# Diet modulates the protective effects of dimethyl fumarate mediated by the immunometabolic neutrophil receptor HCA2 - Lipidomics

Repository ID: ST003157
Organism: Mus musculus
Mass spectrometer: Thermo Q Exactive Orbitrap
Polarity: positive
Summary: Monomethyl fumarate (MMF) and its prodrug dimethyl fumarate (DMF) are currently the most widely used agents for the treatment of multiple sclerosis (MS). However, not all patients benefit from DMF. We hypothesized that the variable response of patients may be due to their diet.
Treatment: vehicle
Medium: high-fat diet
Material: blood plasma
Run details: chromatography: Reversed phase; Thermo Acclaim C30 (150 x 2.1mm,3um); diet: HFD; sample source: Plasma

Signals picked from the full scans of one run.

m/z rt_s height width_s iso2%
2451.768 659 1.4e7 16 -
2036.481 659 1.3e7 16 -
1631.190 659 1.0e7 12 -
832.580 661 1.1e8 23 -
1642.173 661 5.5e7 16 65
1642.676 661 2.2e7 12 -
1237.378 661 1.0e7 9 -
809.653 664 3.3e7 14 -
1618.175 664 3.2e7 12 -
2012.478 664 1.2e7 9 -
2012.982 664 1.0e7 9 -
1596.191 667 1.9e8 12 57
786.601 671 7.4e9 17 13
1572.195 671 1.0e9 17 51
2357.789 671 1.9e7 11 -
2358.285 671 1.3e7 11 -
2383.772 671 1.1e7 20 -
786.541 673 2.5e7 23 26
786.504 673 1.4e7 20 -
2380.269 676 2.1e7 14 -
2379.770 676 1.8e7 17 -
768.556 681 6.6e7 15 12
1594.175 681 5.2e7 24 -
1554.147 681 4.2e7 11 50
627.534 681 2.5e7 15 -
1594.676 681 1.7e7 16 -
1201.381 681 1.2e7 18 -
808.582 687 1.4e8 31 -
876.570 691 1.8e7 17 14
832.582 691 1.5e7 19 -
848.616 691 1.0e7 16 17
796.622 698 1.3e8 16 14
824.616 698 1.7e7 20 17
818.603 698 1.6e7 30 -
718.575 698 1.5e7 20 -
835.669 698 1.1e7 16 -
822.638 700 8.2e7 16 -
744.554 700 2.1e7 16 14
836.617 703 2.1e9 16 16
858.597 703 1.1e8 26 16
1672.223 703 9.8e7 16 60
1694.206 703 2.8e7 16 74
862.631 703 2.5e7 16 -
1622.210 703 2.1e7 19 75
744.590 703 1.9e7 16 -
812.617 707 6.8e8 20 14
1648.224 707 5.3e7 13 57
774.601 707 4.1e7 19 13
820.622 707 2.5e7 17 -
1670.205 707 2.0e7 17 -
836.700 707 1.2e7 16 -
776.559 710 2.4e7 13 17
834.599 714 3.8e7 33 -
926.586 714 1.1e7 31 20
720.591 717 9.8e7 19 11
794.606 717 3.9e7 19 -
742.573 720 1.3e7 22 -
746.607 723 2.1e8 22 12
768.589 723 3.3e7 25 -
824.617 726 7.1e7 19 15
846.598 726 1.2e7 19 -
665.512 739 4.0e7 15 11
772.622 739 2.9e7 27 12
822.637 739 1.6e7 21 -
778.576 739 1.3e7 14 15
660.557 739 1.2e7 15 11
796.622 746 1.5e8 19 15
818.604 746 2.5e7 19 -
822.599 746 1.8e7 19 -
838.632 749 3.1e8 16 16
800.617 749 1.1e8 19 14
860.613 749 5.0e7 19 17
1482.905 749 4.2e7 13 38
752.560 749 3.3e7 16 13
1499.932 749 2.0e7 13 38
1504.886 749 1.7e7 16 38
758.223 753 9.4e7 16 61
785.654 762 3.1e7 16 13
848.652 762 1.8e7 18 14
1456.890 764 4.7e7 16 38
1473.917 764 2.1e7 16 36
1478.871 764 2.0e7 16 39
762.602 768 1.8e8 16 13
615.496 768 3.9e7 13 8
784.583 768 3.4e7 16 -
759.639 768 3.2e7 16 12
794.603 768 9.9e6 16 -
772.622 771 5.2e7 19 14
641.512 771 2.5e7 13 -
810.598 774 1.4e8 23 -
1429.121 774 1.6e7 13 46
754.575 774 1.4e7 17 15
636.556 774 1.3e7 13 12
601.519 774 1.2e7 13 11
788.617 777 1.0e9 20 13
1576.226 777 3.1e7 16 53
1598.207 777 2.6e7 16 35
850.630 777 1.1e7 20 16
811.668 781 3.4e8 20 15
833.650 781 5.8e7 20 16
1621.261 781 1.8e7 13 51
878.586 784 1.6e7 29 14
864.648 791 1.4e7 20 18
814.633 800 8.3e7 19 15
785.655 800 7.8e7 16 14
838.632 800 4.5e7 19 18
807.636 800 2.3e7 16 13
836.615 800 2.1e7 19 -
822.637 800 2.0e7 19 -
860.615 800 1.0e7 13 19
610.540 804 5.6e7 12 9
1198.092 804 1.6e7 12 31
570.548 804 1.3e7 16 9
799.671 832 2.4e7 18 14
1470.908 835 1.3e7 14 37
824.654 850 1.3e7 21 15
773.655 850 1.0e7 19 12
832.241 858 3.5e7 12 69
866.663 860 1.1e7 19 18
548.503 868 3.3e8 13 8
475.414 868 7.0e7 13 6
553.458 868 5.8e7 13 8
419.351 868 3.1e7 13 5
799.669 875 2.4e7 18 13
617.511 878 1.8e7 13 9
643.527 881 2.1e7 12 -
850.667 884 1.2e7 24 -
774.636 884 1.1e7 26 14
903.652 889 1.3e7 18 16
780.589 889 1.2e7 14 -
835.664 890 1.9e8 16 15
824.650 890 4.9e7 15 22
1648.340 890 4.6e7 13 59
1626.359 890 2.3e7 13 54
813.684 893 9.5e8 16 15
1501.944 893 2.2e7 13 38
876.682 893 1.4e7 18 18
1484.918 895 4.5e7 13 39
1506.899 895 1.4e7 16 43
772.273 899 1.7e7 12 58
816.646 902 1.9e7 21 16
790.631 905 3.7e7 19 13
787.669 908 3.3e8 15 14
809.650 908 9.6e7 15 13
1596.311 908 1.0e7 12 50
800.652 910 1.9e7 19 16
782.606 910 1.5e7 12 15
832.663 916 2.6e7 12 16
792.671 916 1.1e7 11 17
806.649 927 2.8e7 13 15
766.657 927 1.3e7 13 14
784.668 927 1.1e7 13 15
813.686 933 7.0e7 18 24
835.667 933 1.9e7 16 23
647.460 939 2.3e7 11 11
801.686 963 1.0e8 14 14
823.666 963 3.0e7 13 13
846.293 968 1.5e7 10 71
820.665 976 1.1e7 11 14
670.611 993 2.1e7 12 11
644.594 1004 1.2e7 12 11
815.699 1007 4.1e8 13 15
837.679 1007 1.2e8 13 14
905.668 1007 1.5e7 16 16
1652.371 1007 1.3e7 10 58
834.678 1017 2.4e7 12 15
794.687 1017 1.2e7 10 16
672.626 1079 3.7e7 9 11
632.633 1079 2.0e7 9 11
817.608 1104 1.1e8 10 18
812.654 1104 7.6e7 10 18
795.627 1104 6.6e7 10 19
942.754 1135 1.6e7 14 23
947.709 1135 1.3e7 14 23
992.769 1135 1.0e7 10 27
968.768 1151 1.1e8 12 25
918.753 1151 9.1e7 16 23
973.723 1151 5.4e7 12 24
923.708 1151 4.4e7 14 22
892.737 1157 1.5e7 13 -
965.695 1165 1.8e7 12 29
986.789 1165 1.2e7 12 17
944.768 1166 1.7e9 10 24
949.722 1166 2.6e8 12 23
994.782 1166 5.6e7 11 -
1876.455 1166 3.8e7 10 89
623.501 1166 3.6e7 10 11
1871.501 1166 1.9e7 10 100
927.742 1166 1.7e7 10 26
973.800 1168 1.7e7 11 6
894.753 1174 1.4e8 15 22
899.708 1174 5.4e7 13 21
868.737 1174 4.4e7 14 -
873.692 1174 1.6e7 10 -
842.721 1174 1.4e7 14 -
920.769 1181 6.8e8 13 22
970.784 1181 5.4e8 13 25
925.723 1181 1.4e8 13 23
975.738 1181 1.1e8 13 -
818.721 1181 2.9e7 13 14
1879.476 1181 1.7e7 10 -
792.706 1181 1.4e7 10 15
1828.456 1181 1.2e7 13 -
849.692 1186 2.2e7 16 19
870.753 1189 2.2e8 14 21
844.737 1189 7.4e7 16 20
875.708 1189 6.3e7 14 18
573.486 1189 1.2e7 14 -
996.799 1195 5.8e7 17 -
599.502 1195 3.0e7 17 -
1001.754 1195 1.2e7 19 -
977.754 1197 4.1e7 14 -
1022.814 1197 1.4e7 16 -
946.784 1200 1.2e9 14 -
951.738 1200 1.8e8 14 23
625.518 1200 2.5e7 23 11
1880.487 1200 1.6e7 14 99
967.712 1200 1.1e7 14 33
1830.468 1200 1.1e7 32 -
998.815 1208 9.3e7 16 -
1003.770 1208 2.3e7 11 25
858.753 1208 1.1e7 13 17
1832.487 1211 2.0e7 12 68
922.785 1213 1.3e9 12 -
896.769 1213 1.0e9 12 -
972.800 1213 3.4e8 10 -
927.739 1213 1.6e8 12 -
901.724 1213 1.2e8 12 -
1806.473 1213 2.6e7 10 85
1801.519 1213 1.9e7 10 82
623.502 1213 1.8e7 12 -
905.759 1213 1.7e7 10 -
1827.534 1213 1.4e7 10 81
1780.454 1213 1.4e7 10 95
880.741 1213 1.1e7 20 -
1775.504 1213 1.0e7 10 -
1024.831 1216 2.5e7 12 -
794.722 1216 1.5e7 12 -
846.754 1218 4.4e8 13 18
851.708 1218 6.8e7 10 17
820.738 1218 6.6e7 15 17
573.487 1218 3.0e7 13 -
549.487 1218 1.8e7 10 -
1756.458 1218 1.6e7 7 -
1731.446 1218 1.2e7 7 -
825.693 1218 1.0e7 12 -
1706.441 1221 1.1e7 10 77
872.770 1223 2.0e9 13 20
898.784 1223 1.3e9 13 21
948.800 1223 4.4e8 16 -
575.502 1223 1.3e8 13 9
903.739 1223 1.1e8 24 -
599.502 1223 9.9e7 13 -
601.518 1223 7.6e7 15 -
1727.503 1223 4.3e7 11 72
855.743 1223 4.1e7 13 21
1753.518 1223 4.0e7 11 79
1758.473 1223 3.8e7 13 75
1732.458 1223 3.7e7 13 75
953.755 1223 3.7e7 18 -
881.758 1223 2.4e7 11 15
1809.492 1223 1.9e7 13 -
1804.538 1223 1.8e7 11 -
902.797 1223 1.1e7 16 -
1777.517 1223 1.1e7 18 -
1835.506 1223 1.1e7 16 -
877.724 1226 1.7e8 16 17
974.815 1226 1.4e8 14 -
910.784 1226 1.2e7 19 26
979.771 1229 1.3e7 16 -
1000.831 1231 7.1e7 14 27
1005.787 1231 1.2e7 14 26
955.770 1234 3.8e7 17 -
860.770 1234 2.9e7 11 18
924.800 1237 8.5e8 16 -
929.755 1237 1.2e8 11 -
886.785 1237 2.5e7 14 -
1810.501 1237 1.9e7 24 87
625.518 1237 1.9e7 14 -
1806.555 1237 1.7e7 11 -
1836.516 1237 1.3e7 19 86
976.831 1240 6.8e7 19 -
1741.517 1240 1.6e7 8 81
1026.847 1240 1.2e7 19 -
829.798 1242 1.4e9 11 17
570.546 1242 2.5e8 11 -
950.815 1242 2.4e8 22 -
834.752 1242 1.5e8 11 15
828.792 1242 9.0e7 11 -
523.471 1242 7.2e7 11 -
822.754 1242 5.3e7 11 14
1717.516 1242 2.7e7 11 54
1712.566 1242 2.6e7 8 52
549.487 1242 2.0e7 13 -
1660.534 1242 1.8e7 8 -
1665.488 1242 1.4e7 8 62
577.518 1245 1.3e8 14 9
1686.550 1245 5.4e7 11 74
603.534 1245 5.1e7 16 -
1691.503 1245 3.0e7 11 79
1781.550 1245 1.6e7 11 -
1808.571 1245 1.2e7 14 45
1787.501 1245 1.1e7 11 -
874.786 1248 2.9e9 11 20
900.800 1248 1.4e9 14 21
848.770 1248 4.2e8 14 17
601.518 1248 2.3e8 11 -
879.740 1248 1.7e8 14 -
575.503 1248 1.7e8 11 -
1731.536 1248 8.6e7 11 80
1757.550 1248 6.2e7 11 68
1762.503 1248 3.3e7 11 81
853.725 1248 3.1e7 16 -
857.759 1248 2.5e7 11 19
1705.521 1248 2.5e7 11 86
551.503 1248 2.0e7 11 -
1710.474 1248 1.8e7 8 65
1003.850 1248 1.3e7 16 -
883.774 1248 1.0e7 16 -
905.755 1250 8.7e7 20 -
926.814 1256 2.8e8 25 -
931.771 1256 5.4e7 14 -
688.602 1256 1.1e7 14 -
952.831 1259 1.9e8 14 24
978.847 1259 5.6e7 17 28
888.801 1259 4.0e7 11 20
957.786 1259 2.9e7 14 23
862.786 1259 2.6e7 14 -
702.618 1259 1.4e7 8 14
914.816 1259 1.2e7 14 -
714.618 1262 1.3e9 14 15
1411.202 1262 2.8e8 8 58
719.572 1262 2.7e8 14 14
1416.155 1262 4.2e7 8 60
697.592 1262 2.9e7 11 13
603.534 1264 1.4e8 13 -
1573.385 1264 3.5e7 11 -
1578.341 1264 2.2e7 11 70
876.802 1267 1.6e9 11 20
902.816 1267 8.6e8 13 22
850.786 1267 3.4e8 11 19
577.518 1267 1.9e8 11 9
928.829 1267 1.6e8 13 23
881.756 1267 1.5e8 11 20
907.771 1267 1.0e8 13 20
855.741 1267 3.4e7 11 -
824.769 1267 2.9e7 11 18
551.503 1267 2.3e7 11 9
933.782 1267 1.7e7 22 -
601.518 1267 1.7e7 11 -
605.549 1267 1.7e7 13 -
1740.522 1267 1.5e7 8 -
665.606 1270 4.7e7 11 -
955.848 1270 1.9e7 11 -
1337.188 1273 9.0e7 8 51
1387.199 1273 9.9e6 13 -
673.592 1275 1.2e8 12 14
1041.935 1275 6.1e7 9 32
690.569 1275 1.8e7 9 -
369.375 1275 1.7e7 15 -
1364.067 1275 1.1e7 9 -
690.618 1278 3.2e9 15 14
1363.205 1278 2.5e9 12 55
369.351 1278 2.5e9 15 4
2035.785 1278 8.8e7 9 -
2041.743 1278 1.7e7 12 -
1346.177 1278 1.5e7 9 54
287.273 1278 1.5e7 15 -
695.572 1280 3.0e8 18 13
1389.218 1282 1.7e8 10 60
1368.156 1282 6.5e7 18 58
716.633 1285 3.8e8 13 15
721.588 1285 1.3e8 10 -
904.832 1285 1.3e8 10 21
878.817 1285 9.7e7 8 20
1377.218 1285 6.9e7 7 -
704.633 1285 6.2e7 10 12
930.848 1285 5.9e7 10 23
383.366 1285 4.5e7 10 -
709.589 1285 1.9e7 10 -
956.862 1285 1.8e7 10 25
909.787 1285 1.8e7 10 -
605.550 1285 1.2e7 10 -
883.772 1285 1.2e7 8 -
1339.202 1287 1.2e8 8 73
675.607 1287 3.8e7 8 -
698.586 1287 1.5e7 21 -
1353.215 1287 1.4e7 11 -
1937.771 1290 5.0e7 10 105
369.370 1290 1.5e7 13 -
1315.205 1293 2.2e9 13 49
666.618 1293 1.9e9 13 13
1963.786 1293 2.1e8 10 109
1017.936 1293 1.4e8 13 30
1298.179 1293 3.8e7 13 49
649.591 1293 2.6e7 13 -
1368.231 1293 2.1e7 28 18
2614.377 1293 1.9e7 10 -
719.649 1295 1.5e7 23 7
671.573 1298 2.0e8 16 -
